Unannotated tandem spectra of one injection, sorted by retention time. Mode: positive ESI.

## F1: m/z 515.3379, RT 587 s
#m/z (Th) | Abund
163.113 | 52
177.108 | 57
331.200 | 84
348.982 | 59
427.264 | 93
454.354 | 41
470.319 | 36
498.409 | 39
512.326 | 48
512.408 | 36
512.497 | 100
513.372 | 77

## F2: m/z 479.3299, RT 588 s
#m/z (Th) | Abund
82.074 | 6
87.046 | 8
98.983 | 65
100.986 | 7
116.992 | 11
120.939 | 6
133.081 | 8
228.231 | 6
237.086 | 6
267.171 | 11
421.202 | 4
430.388 | 7
436.352 | 6
459.285 | 8
476.248 | 5
476.334 | 8
479.326 | 100

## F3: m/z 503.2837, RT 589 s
#m/z (Th) | Abund
89.060 | 7
161.055 | 11
311.184 | 7
436.790 | 6
457.289 | 4
460.358 | 6
470.049 | 4
484.313 | 5
500.301 | 5
501.307 | 5
501.376 | 5
503.284 | 100

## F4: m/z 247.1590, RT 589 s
#m/z (Th) | Abund
124.087 | 100
125.089 | 5
148.085 | 13
149.075 | 5
189.111 | 8
206.138 | 6
230.156 | 9

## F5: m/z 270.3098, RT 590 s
#m/z (Th) | Abund
92.049 | 97
99.117 | 86
127.145 | 100
213.108 | 93
213.146 | 86

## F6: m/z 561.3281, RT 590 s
#m/z (Th) | Abund
87.045 | 14
89.058 | 5
98.981 | 5
124.086 | 13
125.090 | 6
186.125 | 7
246.146 | 8
265.272 | 6
282.273 | 6
309.284 | 6
310.296 | 4
388.267 | 8
429.275 | 4
449.515 | 4
457.264 | 8
473.276 | 6
511.122 | 6
515.318 | 19
516.334 | 9
542.240 | 4
559.380 | 79
559.475 | 7
559.525 | 24
561.328 | 100

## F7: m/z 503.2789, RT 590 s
#m/z (Th) | Abund
88.047 | 8
169.125 | 9
198.083 | 5
367.005 | 5
398.240 | 5
447.279 | 7
457.270 | 9
458.069 | 6
458.284 | 13
495.818 | 6
497.960 | 8
500.368 | 11
501.347 | 12
501.391 | 6
503.283 | 100

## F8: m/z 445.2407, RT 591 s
#m/z (Th) | Abund
198.830 | 11
205.181 | 10
223.219 | 8
353.225 | 7
399.239 | 24
400.235 | 6
443.283 | 23
443.331 | 17
445.241 | 100

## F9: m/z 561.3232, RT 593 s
#m/z (Th) | Abund
124.081 | 7
133.099 | 5
154.047 | 7
282.281 | 5
310.293 | 5
335.249 | 7
363.902 | 5
399.234 | 4
401.239 | 4
411.483 | 7
429.291 | 9
457.272 | 6
515.329 | 5
516.326 | 4
558.353 | 4
559.283 | 11
559.318 | 5
559.380 | 87
559.464 | 4
559.522 | 12
561.321 | 100

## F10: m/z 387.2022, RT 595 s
#m/z (Th) | Abund
142.117 | 4
341.196 | 8
385.220 | 7
385.258 | 13
385.466 | 5
387.199 | 100

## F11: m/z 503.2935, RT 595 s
#m/z (Th) | Abund
183.095 | 50
198.190 | 50
341.191 | 45
353.243 | 68
399.262 | 85
411.269 | 100
457.291 | 60
458.275 | 40
474.180 | 50
501.336 | 68
501.376 | 83

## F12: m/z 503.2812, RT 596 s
#m/z (Th) | Abund
187.084 | 4
198.083 | 5
220.849 | 6
411.271 | 5
452.276 | 5
457.276 | 6
458.290 | 10
459.281 | 6
485.341 | 7
486.321 | 8
487.272 | 6
501.327 | 12
501.374 | 24
503.282 | 100

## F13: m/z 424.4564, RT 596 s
#m/z (Th) | Abund
113.130 | 6
200.163 | 5
223.122 | 8
281.245 | 6
377.260 | 5
396.179 | 5
406.322 | 5
424.455 | 100

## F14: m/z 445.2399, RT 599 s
#m/z (Th) | Abund
81.069 | 7
100.007 | 5
209.074 | 6
292.197 | 6
341.192 | 9
374.293 | 12
375.182 | 6
400.230 | 7
401.256 | 7
425.205 | 8
428.345 | 10
443.293 | 10
443.329 | 10
445.238 | 100

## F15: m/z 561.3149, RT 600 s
#m/z (Th) | Abund
124.087 | 5
138.063 | 6
140.043 | 5
168.077 | 7
263.259 | 6
264.271 | 17
282.284 | 11
310.304 | 9
321.203 | 5
353.232 | 5
503.419 | 7
513.358 | 5
514.370 | 5
515.324 | 12
516.331 | 5
546.527 | 20
558.381 | 8
558.447 | 5
559.193 | 4
559.285 | 5
559.384 | 100
559.517 | 23

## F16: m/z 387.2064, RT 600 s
#m/z (Th) | Abund
109.101 | 51
178.154 | 44
341.182 | 74
342.195 | 26
385.196 | 25
385.253 | 100
385.292 | 68

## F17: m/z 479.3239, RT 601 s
#m/z (Th) | Abund
98.982 | 24
105.969 | 8
107.070 | 7
124.936 | 11
227.193 | 7
311.134 | 14
312.145 | 7
314.182 | 5
321.830 | 7
355.235 | 5
421.254 | 5
451.677 | 10
452.868 | 7
465.376 | 5
476.299 | 8
477.244 | 10
477.329 | 5
477.419 | 6
479.322 | 100

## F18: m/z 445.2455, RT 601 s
#m/z (Th) | Abund
139.074 | 5
139.149 | 7
183.064 | 3
205.121 | 5
338.267 | 5
353.227 | 6
399.132 | 4
399.211 | 7
399.244 | 15
405.330 | 4
443.299 | 12
443.333 | 22
443.440 | 3
445.240 | 100

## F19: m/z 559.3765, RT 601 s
#m/z (Th) | Abund
89.058 | 5
90.976 | 6
101.067 | 10
125.092 | 9
135.081 | 7
188.100 | 7
203.133 | 9
205.107 | 7
293.163 | 10
310.321 | 5
330.824 | 6
399.199 | 6
399.230 | 7
457.274 | 6
469.321 | 7
488.094 | 5
494.197 | 5
515.321 | 11
516.305 | 5
516.335 | 5
537.881 | 7
554.697 | 7
555.827 | 7
556.428 | 4
556.538 | 8
557.298 | 5
557.354 | 9
557.419 | 5
559.382 | 100

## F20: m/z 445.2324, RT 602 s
#m/z (Th) | Abund
195.112 | 3
215.144 | 5
231.144 | 6
283.147 | 3
341.195 | 4
353.413 | 10
399.230 | 12
400.247 | 6
417.377 | 5
428.353 | 6
436.771 | 5
437.445 | 4
443.304 | 13
445.239 | 100

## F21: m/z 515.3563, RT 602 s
#m/z (Th) | Abund
101.060 | 6
187.879 | 8
289.139 | 6
479.320 | 6
490.996 | 5
512.383 | 7
512.511 | 12
512.597 | 6
515.354 | 100

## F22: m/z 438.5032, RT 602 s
#m/z (Th) | Abund
87.044 | 6
89.058 | 6
90.979 | 4
98.984 | 100
116.994 | 10
125.058 | 6
243.138 | 6
258.256 | 7
259.128 | 4
267.147 | 3
393.309 | 4
397.027 | 4
421.167 | 4
436.230 | 5
438.505 | 64

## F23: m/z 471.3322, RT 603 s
#m/z (Th) | Abund
203.113 | 7
205.048 | 6
342.016 | 9
429.255 | 4
429.286 | 6
468.260 | 5
469.307 | 6
471.327 | 100

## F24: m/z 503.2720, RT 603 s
#m/z (Th) | Abund
98.988 | 33
148.107 | 33
190.042 | 26
298.104 | 18
400.254 | 18
437.229 | 17
457.279 | 100
458.271 | 16
487.327 | 25
500.426 | 30
501.336 | 32
501.368 | 39
501.487 | 19

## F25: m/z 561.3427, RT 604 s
#m/z (Th) | Abund
117.090 | 7
124.086 | 6
125.082 | 6
231.023 | 8
264.273 | 8
303.212 | 9
317.250 | 6
328.340 | 6
427.267 | 6
433.324 | 5
457.267 | 6
479.310 | 6
515.324 | 19
516.314 | 4
516.348 | 6
558.367 | 5
559.284 | 5
559.381 | 100
559.524 | 18

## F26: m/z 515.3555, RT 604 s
#m/z (Th) | Abund
242.289 | 7
256.262 | 6
283.264 | 13
411.271 | 6
469.219 | 7
469.287 | 7
512.484 | 4
512.870 | 8
512.987 | 7
513.187 | 5
513.337 | 5
513.410 | 6
515.354 | 100

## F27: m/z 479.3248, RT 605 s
#m/z (Th) | Abund
98.982 | 17
127.147 | 4
207.141 | 6
309.031 | 4
311.133 | 13
421.235 | 5
435.355 | 4
436.367 | 6
477.284 | 5
479.322 | 100

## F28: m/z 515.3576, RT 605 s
#m/z (Th) | Abund
103.100 | 8
377.232 | 7
457.344 | 8
469.327 | 6
489.818 | 4
512.426 | 5
512.521 | 7
513.262 | 10
513.343 | 3
513.410 | 4
513.508 | 9
515.355 | 100

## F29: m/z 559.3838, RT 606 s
#m/z (Th) | Abund
87.044 | 13
99.115 | 6
125.085 | 7
126.059 | 4
169.081 | 3
176.068 | 4
190.967 | 6
245.095 | 5
252.271 | 3
255.992 | 5
313.205 | 4
341.175 | 5
457.272 | 6
464.528 | 5
469.314 | 4
489.038 | 4
503.267 | 4
514.110 | 6
515.316 | 13
516.315 | 7
521.729 | 4
532.837 | 4
556.897 | 4
557.294 | 4
557.375 | 11
557.866 | 3
559.382 | 100

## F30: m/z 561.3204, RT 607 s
#m/z (Th) | Abund
107.083 | 4
115.079 | 6
133.102 | 5
195.108 | 4
261.865 | 4
311.294 | 4
419.194 | 3
433.270 | 4
457.283 | 7
469.309 | 4
485.327 | 3
515.084 | 6
515.271 | 3
515.325 | 12
516.330 | 5
542.349 | 4
558.508 | 3
559.249 | 5
559.384 | 48
559.522 | 14
561.325 | 100

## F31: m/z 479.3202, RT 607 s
#m/z (Th) | Abund
98.983 | 42
162.996 | 6
177.165 | 10
219.146 | 13
283.269 | 6
311.137 | 19
418.982 | 5
429.189 | 6
436.364 | 5
440.324 | 5
460.294 | 6
461.206 | 5
476.353 | 8
477.430 | 11
479.321 | 100

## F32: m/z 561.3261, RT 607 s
#m/z (Th) | Abund
122.102 | 5
124.088 | 15
133.089 | 6
247.153 | 4
258.730 | 7
282.290 | 11
310.324 | 5
330.828 | 5
395.151 | 4
464.242 | 3
485.361 | 4
490.999 | 8
503.308 | 4
515.329 | 4
546.536 | 3
553.319 | 3
559.296 | 4
559.382 | 100
559.531 | 9
561.323 | 98

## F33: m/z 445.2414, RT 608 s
#m/z (Th) | Abund
303.230 | 5
387.243 | 7
400.251 | 6
417.378 | 6
442.362 | 5
443.175 | 6
443.264 | 6
443.306 | 17
443.334 | 28
443.376 | 4
445.242 | 100

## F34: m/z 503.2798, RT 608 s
#m/z (Th) | Abund
89.055 | 10
216.170 | 8
229.098 | 6
242.103 | 9
369.220 | 9
399.239 | 7
457.287 | 13
458.268 | 5
501.208 | 6
501.341 | 22
503.283 | 100

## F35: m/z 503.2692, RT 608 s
#m/z (Th) | Abund
226.215 | 32
336.985 | 23
338.189 | 21
399.231 | 41
427.456 | 25
457.284 | 100
458.271 | 22
501.305 | 29
501.377 | 19
501.495 | 17

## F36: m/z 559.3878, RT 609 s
#m/z (Th) | Abund
193.946 | 38
280.198 | 67
311.287 | 40
371.228 | 69
399.392 | 56
407.333 | 44
435.237 | 42
473.274 | 38
502.408 | 47
515.321 | 100
516.324 | 36
518.329 | 40
521.592 | 56
546.819 | 53
551.673 | 49
554.468 | 40
554.659 | 53
555.856 | 51
556.371 | 38
556.400 | 58
557.359 | 53
557.517 | 67

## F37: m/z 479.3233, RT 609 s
#m/z (Th) | Abund
98.982 | 15
124.938 | 8
176.983 | 4
227.114 | 3
246.791 | 6
254.147 | 6
255.178 | 4
265.160 | 3
267.169 | 4
283.277 | 3
311.130 | 4
431.292 | 4
432.359 | 3
435.362 | 3
451.239 | 3
476.399 | 4
477.580 | 5
479.325 | 100

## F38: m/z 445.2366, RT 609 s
#m/z (Th) | Abund
309.148 | 6
399.232 | 25
443.305 | 29
445.240 | 100

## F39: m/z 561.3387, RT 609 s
#m/z (Th) | Abund
87.042 | 8
168.113 | 6
204.133 | 8
282.275 | 5
319.113 | 7
354.048 | 7
427.266 | 6
457.290 | 6
469.419 | 8
515.251 | 6
515.319 | 9
516.333 | 6
521.052 | 7
546.118 | 7
547.799 | 6
557.083 | 5
558.364 | 11
558.976 | 7
559.321 | 21
559.384 | 100
559.441 | 6
559.505 | 27

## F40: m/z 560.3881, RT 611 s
#m/z (Th) | Abund
161.014 | 14
206.135 | 15
239.086 | 15
240.223 | 33
295.117 | 12
399.233 | 17
403.209 | 16
417.257 | 12
418.772 | 18
423.269 | 12
470.340 | 28
491.012 | 17
513.547 | 12
515.137 | 31
515.312 | 54
516.312 | 12
557.311 | 15
557.368 | 12
558.372 | 18
560.384 | 100

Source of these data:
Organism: Homo sapiens
Mass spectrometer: maXis impact HD
Preparation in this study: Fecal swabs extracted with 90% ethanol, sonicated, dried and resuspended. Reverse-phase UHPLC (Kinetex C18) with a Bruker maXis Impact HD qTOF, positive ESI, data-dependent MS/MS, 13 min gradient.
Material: stool (fecal swab)
Extract: 90% ethanol-water
Method: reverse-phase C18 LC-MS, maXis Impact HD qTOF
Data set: American Gut Phase 1 - Metabolomics
Tags: human, stool, fecal, metabolome
